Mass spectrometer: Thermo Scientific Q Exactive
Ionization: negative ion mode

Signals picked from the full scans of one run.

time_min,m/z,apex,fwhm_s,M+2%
8.01,214.049,4.4e6,20,1
8.09,168.028,5.4e5,28,-
8.11,231.023,5.0e5,11,-
8.11,242.052,4.8e5,17,-
8.12,188.056,3.4e6,7,1
8.15,239.077,1.5e6,17,-
8.15,179.056,1.5e6,18,-
8.18,193.035,6.3e5,10,-
8.19,166.014,5.7e5,21,-
8.21,307.080,1.3e6,6,-
8.22,117.019,4.6e6,7,13
8.23,83.025,1.3e6,366,-
8.26,307.080,9.9e5,2,-
8.27,147.030,2.0e6,7,1
8.28,123.902,3.3e6,58,-
8.34,127.897,5.1e5,24,-
8.38,288.120,3.4e6,7,1
8.39,102.056,2.6e6,9,-
8.39,315.081,4.7e5,6,-
8.40,146.046,2.8e7,8,1
8.40,128.035,2.2e6,9,-
8.40,125.899,7.1e5,32,-
8.41,103.004,1.7e6,26,-
8.41,114.936,5.3e5,30,-
8.48,98.025,1.4e6,17,-
8.48,103.040,4.9e5,5,-
8.49,306.076,3.3e7,11,4
8.49,613.160,6.9e5,7,10
8.49,236.988,5.0e5,14,-
8.49,272.089,4.9e5,12,-
8.50,133.014,7.2e7,10,1
8.50,115.004,4.7e6,11,1
8.50,119.017,5.6e5,12,-
8.53,328.058,1.3e6,21,-
8.55,132.030,3.4e6,16,1
8.55,121.030,2.0e6,173,-
8.63,160.061,7.8e5,8,-
8.63,114.936,4.8e5,122,-
8.65,119.017,5.7e5,10,-
8.70,125.900,1.7e6,21,-
8.72,201.025,1.1e6,61,-
8.72,217.003,6.3e5,61,-
8.74,154.062,4.8e5,108,-
8.75,146.966,2.4e6,11,-
8.88,125.900,8.7e5,5,-
8.88,304.115,6.2e5,8,-
9.06,96.960,3.8e7,5,5
9.06,194.927,7.7e6,4,-
9.06,196.923,6.5e5,4,-
9.07,216.909,1.3e6,7,-
9.07,174.937,6.3e5,5,-
9.15,78.959,8.0e5,12,-
9.16,110.985,2.0e6,10,1
9.20,382.550,9.1e5,5,-
9.22,346.056,1.4e6,9,-
9.26,606.074,2.1e6,5,4
9.26,302.533,7.0e5,6,-
9.28,88.988,9.0e5,55,-
9.30,171.006,3.5e6,8,-
9.31,662.102,2.4e6,7,4
9.34,333.059,6.3e5,6,-
9.47,300.049,1.5e6,11,2
9.50,323.028,2.3e6,9,-
9.52,173.009,3.0e6,7,1
9.52,129.019,7.9e5,7,-
9.53,565.048,2.4e6,7,3
9.56,179.038,6.0e5,305,-
9.61,119.017,7.2e5,32,-
9.67,158.939,6.5e5,23,-
9.68,116.929,3.9e6,21,-
9.68,194.906,2.1e6,23,-
9.68,134.895,9.6e5,21,-
9.68,275.125,8.3e5,8,-
9.81,426.022,2.7e6,12,2
9.86,166.975,1.2e6,9,-
9.86,78.959,4.9e5,4,-
9.88,259.022,2.0e6,18,2
9.95,252.486,5.3e5,6,-
10.03,119.017,7.3e5,47,-
10.30,146.966,1.4e6,29,-
10.41,191.020,9.6e6,7,2
10.41,111.009,5.6e5,7,-
10.45,184.985,7.7e5,19,-
10.49,196.895,1.1e6,64,-
10.49,96.961,7.0e5,2,-
10.55,259.022,1.9e6,11,2
10.55,97.000,7.4e5,3,-
10.56,505.988,6.1e6,13,-
10.56,426.022,1.2e6,14,2
10.58,97.000,7.7e5,2,-
10.59,119.017,4.7e5,2,-
10.60,506.992,5.7e5,13,-
10.61,252.490,7.6e5,12,-
10.62,97.000,8.5e5,3,-
10.63,96.939,7.9e5,3,-
10.64,176.936,3.5e6,34,-
10.65,78.959,1.5e7,38,-
10.66,194.946,8.9e6,37,2
10.67,96.970,9.1e7,40,1
10.67,178.973,6.2e5,40,-
